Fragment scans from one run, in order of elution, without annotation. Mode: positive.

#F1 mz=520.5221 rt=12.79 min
236.2445	3
252.2734	15
253.2815	3
256.2746	3
264.2750	100
265.2769	21
266.2862	3
282.2852	15
283.2885	2

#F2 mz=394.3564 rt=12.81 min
86.8898	14
98.9573	9
106.0667	12
107.0496	10
134.0992	17
135.0973	8
142.9647	9
148.0962	9
157.8404	9
172.9970	8
174.9902	10
177.1658	9
187.1231	9
200.2113	10
207.1243	8
235.1840	10
253.1432	8
255.0634	9
268.3235	8
279.0964	8
306.1385	9
307.1236	10
315.2057	11
323.2642	14
326.0039	9
344.0190	9
391.3927	8
394.3544	100

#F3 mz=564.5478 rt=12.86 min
123.1208	3
250.2574	17
251.2630	2
252.2755	3
262.2591	100
263.2625	21
264.2740	27
265.2787	4
280.2711	17
281.2715	4
282.2849	5
546.5341	5
547.5437	3

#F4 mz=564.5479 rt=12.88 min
95.0907	2
97.1016	2
110.1023	3
121.1045	4
133.1111	5
163.1548	3
167.7899	2
234.2249	2
235.2364	2
250.2580	12
251.2632	8
252.2708	12
262.2591	100
263.2635	23
264.2747	55
265.2806	11
266.2805	3
280.2704	21
281.2692	7
282.2854	12
284.2975	4
284.8415	4
294.2885	3
516.5245	5
528.5242	3
546.5322	5
547.5449	2
548.5338	2

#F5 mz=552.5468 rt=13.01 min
149.1389	2
236.2421	8
238.2584	4
239.2690	4
250.2590	19
252.2742	10
253.2787	3
264.2743	100
264.9140	3
265.2773	22
268.2693	5
270.2816	3
278.2922	10
279.2929	4
280.2961	2
282.2863	17
284.2954	2
296.2991	6
534.5306	5
550.6515	3

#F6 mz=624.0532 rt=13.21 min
351.9703	2
393.9812	3
413.9895	3
415.9878	2
456.0003	4
476.0060	3
478.0054	7
540.0226	14
558.0333	5
622.0484	100
624.0507	4

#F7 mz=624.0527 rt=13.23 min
351.9666	2
393.9840	4
413.9886	2
415.9858	2
456.0011	3
476.0107	4
478.0048	7
540.0229	15
558.0337	6
622.0491	100
624.0551	4

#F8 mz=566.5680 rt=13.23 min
121.1053	4
135.1242	3
224.2450	6
236.2457	23
237.2474	4
252.2755	14
253.2774	2
264.2764	100
264.3282	3
265.2783	22
266.2814	4
282.2881	16
283.2910	2
284.3056	3
530.5447	2
548.5533	3
549.5477	2

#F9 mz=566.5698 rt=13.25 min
76.8886	3
105.0549	3
114.1025	2
121.1061	2
141.0948	2
162.9576	3
224.2460	7
226.9799	2
236.2449	33
236.2887	2
237.2487	8
252.2763	19
253.2826	5
254.2567	8
255.2599	3
264.2771	100
265.2802	24
266.2688	2
266.2870	3
282.2881	30
283.2924	7
284.3044	4
292.2826	2
323.2784	2
548.5593	8
549.5620	4
550.5517	4
563.4076	2

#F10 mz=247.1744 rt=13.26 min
85.9834	10
107.0590	11
108.0672	11
121.0837	7
122.0766	12
124.0918	100
125.0931	8
145.1038	9
148.0938	17
148.1196	14
150.0248	6
150.0979	8
151.1273	6
165.1201	20
175.0627	11
177.1201	6
187.1116	6
188.1217	10
189.1401	16
204.1450	10
205.1147	10
212.1170	6
214.1309	9
228.0954	6
230.1414	11
245.1423	9

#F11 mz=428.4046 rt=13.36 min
98.9784	5
117.1078	6
117.9634	4
123.0827	6
135.1153	5
158.9705	17
169.9799	6
176.0667	5
184.9027	6
215.1450	6
218.1644	5
226.9626	5
233.0885	6
249.1523	5
253.1499	4
258.8907	4
293.1575	5
315.2066	5
327.2373	6
339.1158	5
352.2389	5
363.3568	5
384.2268	4
398.3498	4
408.4829	6
413.2454	4
426.2937	4
428.4029	100

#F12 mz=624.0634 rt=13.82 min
125.9994	2
248.9913	2
287.9650	3
289.9577	3
291.9495	2
311.9618	3
329.9767	4
331.9712	3
351.9786	3
373.9853	2
393.9927	7
413.9977	3
415.9949	4
456.0126	6
476.0140	6
478.0163	9
540.0318	19
541.0281	5
558.0469	8
622.0611	100
624.0654	5

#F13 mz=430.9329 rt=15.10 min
132.9511	10
148.9330	8
157.9615	10
158.9706	100
159.9740	9
162.0557	15
200.9592	13
226.9631	15
229.1320	15
245.1235	10
249.1327	12
250.1125	10
255.1677	13
258.9059	12
293.2249	12
294.9483	11
295.1444	14
297.0839	13
297.1216	12
311.1921	9
315.2009	13
317.2314	11
327.2437	12
331.0484	9
368.8600	12
414.3410	10
428.4058	8
429.3406	16

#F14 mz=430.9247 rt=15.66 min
109.0666	11
146.0307	8
158.9680	100
158.9941	9
159.9757	10
160.0461	11
162.1097	10
182.8950	10
225.1100	15
227.0318	10
227.0677	9
241.0584	15
256.9882	10
265.1199	10
265.1490	10
294.9416	20
295.1012	10
295.7942	9
296.1067	10
297.2112	9
306.2296	10
314.2296	9
315.1917	10
332.2287	9
337.1781	9
363.1859	9
385.3140	9
429.3364	8

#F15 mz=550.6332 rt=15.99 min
132.9902	16
137.1088	15
158.9671	13
162.0546	11
213.0138	14
240.9259	8
243.0995	12
256.0745	8
262.1538	13
281.0730	9
295.0988	15
308.0444	11
323.0965	12
327.2364	7
330.0219	11
343.2218	10
344.2313	16
345.2518	7
401.2021	10
419.1601	13
423.7714	11
496.2513	9
507.3876	11
547.3545	13
548.0569	10
548.3548	9
548.5177	10
550.6354	100

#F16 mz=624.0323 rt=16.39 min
331.9534	2
393.9696	3
413.9762	2
455.9866	4
475.9939	4
477.9877	6
540.0054	14
541.0114	2
558.0150	5
622.0292	100
624.0331	3

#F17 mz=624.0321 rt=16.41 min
331.9522	2
393.9704	4
413.9758	3
455.9874	3
475.9922	3
477.9881	5
540.0046	12
541.0071	2
558.0159	5
622.0291	100
624.0331	3

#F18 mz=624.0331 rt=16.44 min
393.9711	3
413.9749	2
415.9714	2
455.9870	3
475.9924	3
477.9888	6
540.0048	13
541.0081	3
558.0166	4
622.0295	100
624.0339	3

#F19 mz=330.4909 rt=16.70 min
148.9352	9
162.8767	13
172.8603	42
178.8690	15
180.8899	16
190.8706	100
191.9921	11
192.9109	11
200.8640	14
201.8675	12
202.8720	21
208.8818	39
218.8685	13
219.8755	19
219.8974	11
225.1273	9
226.8924	33
236.8758	12
237.9072	23
246.8603	24
248.8598	12
248.9108	14
253.8357	10
253.8818	16
264.8728	16
265.8992	9
281.8986	11
282.8834	24

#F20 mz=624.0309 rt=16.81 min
393.9695	3
455.9850	3
475.9912	3
477.9867	5
540.0040	14
558.0140	4
622.0284	100
624.0322	2

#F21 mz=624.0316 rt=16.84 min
393.9690	3
413.9758	2
455.9848	2
475.9918	3
477.9868	5
540.0035	11
558.0151	4
622.0286	100
624.0311	3

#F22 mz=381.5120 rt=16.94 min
115.9582	100
121.0047	16
125.9923	13
127.9904	16
131.9538	13
133.9696	17
141.0233	13
142.0104	12
144.0061	19
152.0270	14
159.0035	16
159.9886	13
173.9986	16
187.0093	12
192.9131	15
204.8898	18
207.8402	14
222.8988	16
229.9234	18
240.9111	17
250.9353	14
271.9298	20
278.0911	13
311.9435	13
313.2050	30
329.9549	13
355.9498	13
373.9554	29

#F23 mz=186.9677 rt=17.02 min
97.9741	45
98.9426	13
100.9376	41
100.9665	8
101.9361	7
104.9398	8
112.9626	9
113.9706	12
114.9788	19
115.9863	8
116.9800	10
117.9406	7
118.9504	100
118.9728	10
119.9790	8
124.9765	7
126.9756	17
127.9054	7
128.9521	10
129.9471	12
136.9641	10
141.9657	11
144.0014	7
145.9418	8
160.9233	7
162.0196	7
163.9499	14
174.0093	7

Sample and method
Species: Homo sapiens
Acquired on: maXis
Method: organic extract, maXis
Material: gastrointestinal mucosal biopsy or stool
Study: Human dataset
